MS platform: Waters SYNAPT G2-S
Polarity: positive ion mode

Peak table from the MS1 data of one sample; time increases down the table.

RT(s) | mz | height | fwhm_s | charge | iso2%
1260 | 1196.052 | 5.3e2 | 11 | - | -
1260 | 1026.280 | 3.9e2 | 10 | - | -
1260 | 984.241 | 3.8e2 | 13 | - | -
1260 | 237.054 | 3.8e2 | 18 | - | -
1261 | 1058.277 | 5.7e2 | 2 | 1 | -
1261 | 952.261 | 4.6e2 | 3 | - | -
1261 | 429.077 | 4.3e2 | 8 | - | -
1263 | 391.044 | 6.8e2 | 7 | - | -
1263 | 1169.318 | 5.3e2 | 3 | - | -
1263 | 801.230 | 7.8e2 | 20 | - | -
1263 | 1058.266 | 6.1e2 | 22 | - | -
1263 | 1132.284 | 4.9e2 | 12 | - | -
1264 | 355.062 | 6.0e2 | 3 | - | -
1264 | 258.273 | 4.8e2 | 10 | - | -
1264 | 985.253 | 3.8e2 | 6 | 1 | -
1264 | 877.243 | 5.7e2 | 26 | - | -
1264 | 713.056 | 5.4e2 | 7 | - | -
1265 | 236.058 | 7.4e2 | 16 | - | -
1265 | 802.229 | 6.0e2 | 6 | - | -
1266 | 1196.063 | 6.9e2 | 7 | - | -
1266 | 326.371 | 3.9e2 | 13 | - | -
1266 | 951.273 | 4.2e2 | 6 | - | -
1269 | 1057.279 | 7.9e2 | 7 | - | -
1269 | 503.035 | 4.0e2 | 9 | - | -
1270 | 242.279 | 6.2e2 | 18 | - | -
1270 | 521.971 | 4.5e2 | 9 | - | -
1271 | 951.250 | 4.3e2 | 7 | - | -
1272 | 1194.067 | 5.2e2 | 5 | - | -
1272 | 1026.286 | 3.9e2 | 5 | - | -
1273 | 517.977 | 5.2e2 | 4 | - | -
1273 | 909.242 | 8.3e2 | 2 | - | -
1273 | 550.613 | 6.2e2 | 6 | - | -
1273 | 487.496 | 8.6e2 | 19 | - | -
1273 | 236.056 | 8.5e2 | 12 | - | -
1273 | 614.166 | 7.4e2 | 18 | - | -
1273 | 346.173 | 5.9e2 | 2 | - | -
1274 | 1169.311 | 9.0e2 | 16 | - | -
1274 | 550.616 | 8.0e2 | 24 | - | -
1274 | 237.019 | 5.3e2 | 5 | - | -
1274 | 442.049 | 6.9e2 | 4 | - | -
